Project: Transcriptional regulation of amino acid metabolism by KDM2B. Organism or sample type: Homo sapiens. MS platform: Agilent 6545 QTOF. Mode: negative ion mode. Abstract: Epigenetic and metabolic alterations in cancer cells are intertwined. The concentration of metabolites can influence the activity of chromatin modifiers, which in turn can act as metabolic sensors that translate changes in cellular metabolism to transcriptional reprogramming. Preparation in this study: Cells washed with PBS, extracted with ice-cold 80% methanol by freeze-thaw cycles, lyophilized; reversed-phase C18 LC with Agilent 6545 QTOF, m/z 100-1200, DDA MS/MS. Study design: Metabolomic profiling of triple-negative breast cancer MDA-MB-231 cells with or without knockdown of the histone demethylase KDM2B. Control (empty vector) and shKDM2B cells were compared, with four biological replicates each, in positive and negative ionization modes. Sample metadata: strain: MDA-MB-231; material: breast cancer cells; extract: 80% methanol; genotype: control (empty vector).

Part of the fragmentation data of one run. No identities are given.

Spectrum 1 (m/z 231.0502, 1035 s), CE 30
mz,intensity
231.0516,100
218.9225,1
214.0347,1
213.0403,2
210.9993,3
200.0195,1
199.0224,1
190.9916,2
187.8709,3
186.9340,1
185.8743,2
182.9856,1
173.0638,1
170.9879,1
144.9226,1
144.0314,1
130.9910,1
116.9274,1
115.9195,5
102.0037,1
101.0210,2
100.0249,3
99.9244,4
87.0051,5
86.0093,4
60.0198,1

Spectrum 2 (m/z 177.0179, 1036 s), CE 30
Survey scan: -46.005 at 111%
mz,intensity
156.9910,6
146.0276,6
141.8674,12
133.0077,8
132.0121,41
130.9952,31
113.0009,94
92.9939,100
75.0241,6
62.9869,5

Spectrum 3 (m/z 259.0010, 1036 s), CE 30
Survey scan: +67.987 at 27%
mz,intensity
242.0344,16
241.0380,6
238.9924,4
230.9851,3
218.9870,5
217.0332,20
216.0389,26
215.0392,6
195.0044,6
192.9900,6
174.9973,33
154.9918,19
146.9376,31
131.0124,8
130.0153,71
129.0199,100
128.0237,20
102.9472,12

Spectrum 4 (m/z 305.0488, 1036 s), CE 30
mz,intensity
288.0335,43
287.0395,57
286.0414,8
284.9980,5
264.9872,13
262.0385,15
261.0429,11
259.0392,5
258.0455,5
244.9831,8
244.0294,8
243.0309,8
234.1876,12
224.9972,4
220.9821,10
216.9905,4
201.0160,5
181.0085,5
175.0193,53
174.0242,100
173.0268,40
159.0446,7
154.9916,7
145.0286,15
144.0314,5
131.0124,17
130.0152,14
129.0185,4

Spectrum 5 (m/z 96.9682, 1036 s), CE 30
mz,intensity
78.9575,100
70.5031,7

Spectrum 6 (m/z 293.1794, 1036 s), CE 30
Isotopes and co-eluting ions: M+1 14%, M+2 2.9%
mz,intensity
293.1790,100
279.1745,1
272.9965,2
252.9901,2
232.9825,1
232.0476,1
219.0270,3
218.0311,1
193.1605,1
162.0428,1
131.0124,3
130.0153,2
129.0199,1
112.9849,1
96.9585,12
90.0641,1

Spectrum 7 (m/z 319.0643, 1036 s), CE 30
mz,intensity
302.0499,73
301.0523,66
300.0588,15
298.9919,36
288.0340,26
287.0397,38
282.3335,12
278.9843,37
276.0551,19
275.0574,18
258.9997,20
258.0455,15
244.0258,14
238.9924,17
234.9991,16
214.9943,29
194.9863,16
189.0364,35
188.0399,63
187.0432,30
182.9880,13
175.0197,56
174.0239,100
173.0269,48
145.0285,14
131.0124,21
130.0153,33
129.0199,13

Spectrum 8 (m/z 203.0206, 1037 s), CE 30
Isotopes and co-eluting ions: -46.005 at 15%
mz,intensity
158.0109,100
157.0152,34
130.0167,18
129.0198,7

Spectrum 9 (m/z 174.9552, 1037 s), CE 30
mz,intensity
174.9559,15
160.9759,12
154.9913,9
146.9593,100
118.9648,7
111.0053,3

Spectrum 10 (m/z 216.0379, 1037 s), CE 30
mz,intensity
216.0386,100
199.0224,6
198.0275,3
197.0033,2
194.9863,2
171.0306,37
170.0334,4
166.9918,3
152.9960,4
143.0347,7
142.0390,2
133.0091,3
131.0124,3
130.0153,2
87.0052,4
86.0086,11
85.0125,2

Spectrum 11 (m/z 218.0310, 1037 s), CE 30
mz,intensity
218.0311,100
201.0160,1
200.0195,2
174.0418,1
173.0226,23
172.0275,22
171.0303,2
145.0284,6
144.0315,7
143.0349,1
87.0051,6
86.0085,3

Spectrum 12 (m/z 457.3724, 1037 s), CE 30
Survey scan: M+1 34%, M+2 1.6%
mz,intensity
457.3710,100
386.3156,7
385.3158,52
367.3054,10
332.2717,2
331.2687,22
314.2591,2
313.2576,20
295.2467,7
189.0932,2
131.0152,2

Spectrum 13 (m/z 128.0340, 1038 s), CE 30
mz,intensity
128.0345,100
110.0333,25
72.0892,65
54.9475,31
54.0417,27

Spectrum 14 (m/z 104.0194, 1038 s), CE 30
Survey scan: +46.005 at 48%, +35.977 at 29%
mz,intensity
97.7190,54
89.8303,33
88.9373,38
72.9763,36
71.1983,100
54.4072,45

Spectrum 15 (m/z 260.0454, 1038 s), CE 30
mz,intensity
260.0465,9
243.0303,13
242.0349,6
218.0311,9
217.0330,28
216.0384,10
174.9976,3
131.0124,25
130.0153,100
129.0199,57
128.0235,4

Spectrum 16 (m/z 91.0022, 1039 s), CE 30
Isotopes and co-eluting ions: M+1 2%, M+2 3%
mz,intensity
70.7175,100
69.4071,33
56.4697,30
55.8145,33

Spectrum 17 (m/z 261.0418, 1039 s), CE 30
mz,intensity
261.0437,11
244.0290,8
243.0307,11
219.0262,4
218.0309,25
217.0328,17
216.0360,3
131.0123,60
130.0167,100
129.0198,26

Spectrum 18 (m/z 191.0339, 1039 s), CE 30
mz,intensity
170.9859,5
146.9373,31
130.0154,4
111.0074,4
103.9190,5
102.9473,100
87.9238,6
58.9933,8

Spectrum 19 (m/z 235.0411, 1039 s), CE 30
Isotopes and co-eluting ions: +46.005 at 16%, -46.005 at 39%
mz,intensity
218.0320,53
217.0325,44
214.9941,31
199.8908,6
194.9863,14
191.0141,6
189.0365,88
188.0396,38
175.0194,6
174.0244,15
170.9858,11
159.0066,10
158.0128,6
151.0000,9
146.9374,5
145.0285,12
144.0314,5
131.0124,10
105.0159,5
104.0196,10
103.9191,8
102.9998,100
102.0036,26
93.9859,5
89.0034,19

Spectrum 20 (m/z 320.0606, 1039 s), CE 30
mz,intensity
303.0489,29
302.0500,100
301.0522,29
298.9870,8
289.0335,10
288.0340,26
287.0351,14
280.9035,7
278.9843,16
277.0497,12
276.0551,23
259.0036,9
258.0416,15
240.9919,14
216.9905,9
214.9943,17
194.9863,13
189.0359,52
188.0394,65
187.0432,15
175.0191,88
174.0222,82
173.0271,14
145.0285,12
131.0124,33
130.0167,20
112.0048,7
84.0864,7

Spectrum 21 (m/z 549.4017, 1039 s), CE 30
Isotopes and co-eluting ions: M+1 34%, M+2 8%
mz,intensity
504.4015,60
503.3930,100
426.8338,41
420.7685,50
221.8895,37
214.0140,42
154.1549,39
134.9909,33

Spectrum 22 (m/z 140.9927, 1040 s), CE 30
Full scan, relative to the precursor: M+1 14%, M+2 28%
mz,intensity
97.7181,78
85.6729,44
71.9142,100
70.6955,49
61.3254,46

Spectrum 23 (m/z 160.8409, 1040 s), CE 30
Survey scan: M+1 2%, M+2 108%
mz,intensity
160.8404,100
158.9362,1
142.9246,2
132.9800,8
131.9835,4
131.0124,2
130.0153,1
120.9890,2
116.9273,9
105.0159,4
103.9884,2
99.0444,2
60.8918,1

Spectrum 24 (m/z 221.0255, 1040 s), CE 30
mz,intensity
203.0150,5
191.0141,6
185.8742,21
184.8784,8
177.8422,5
176.0185,6
175.0190,100
174.0239,39
173.0227,4
156.9929,3
154.9916,9
147.0320,3
145.0284,18
131.0120,15
130.0167,3
103.9191,5
92.9939,4
89.0035,17
88.0075,3
58.9931,4

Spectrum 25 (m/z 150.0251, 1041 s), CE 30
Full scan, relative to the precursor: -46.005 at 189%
mz,intensity
131.0121,42
130.0154,24
105.0159,100
104.0195,56

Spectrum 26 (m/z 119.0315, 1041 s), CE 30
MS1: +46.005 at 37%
mz,intensity
97.7190,61
78.6324,42
75.3326,37
71.6615,100

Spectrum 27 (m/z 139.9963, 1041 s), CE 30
mz,intensity
131.5145,45
123.3013,47
97.7199,68
71.2456,100
67.6552,46
60.7604,49
58.0950,44
52.6947,38

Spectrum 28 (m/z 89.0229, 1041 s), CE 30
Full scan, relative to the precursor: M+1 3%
mz,intensity
89.0233,100
79.2116,12
58.1315,11

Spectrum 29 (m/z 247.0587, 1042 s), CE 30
mz,intensity
247.0584,100
226.9928,13
220.0291,11
219.0300,10
218.0315,15
217.0360,8
206.9875,7
202.0175,72
201.0219,45
185.8743,4
178.9905,3
176.9972,7
174.0226,53
173.0272,31
162.9998,3
156.0124,4
130.9910,7
130.0153,6
115.0191,5
112.9837,4
102.9998,8
102.0037,8
101.0210,7
94.9930,4
87.0052,4
86.0085,3

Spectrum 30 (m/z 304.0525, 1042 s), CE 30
mz,intensity
287.0397,76
286.0417,47
264.9884,13
261.0428,21
260.0465,8
258.0455,13
257.0459,7
244.9831,12
244.0294,9
243.0309,11
242.0350,7
234.1845,10
220.9831,15
216.9875,11
201.0160,7
198.9985,7
181.0062,9
175.0193,24
174.0222,100
173.0271,88
172.0297,15
159.0446,16
158.0486,11
145.0285,38
144.0316,25
131.0124,15
130.0153,18
129.0199,11
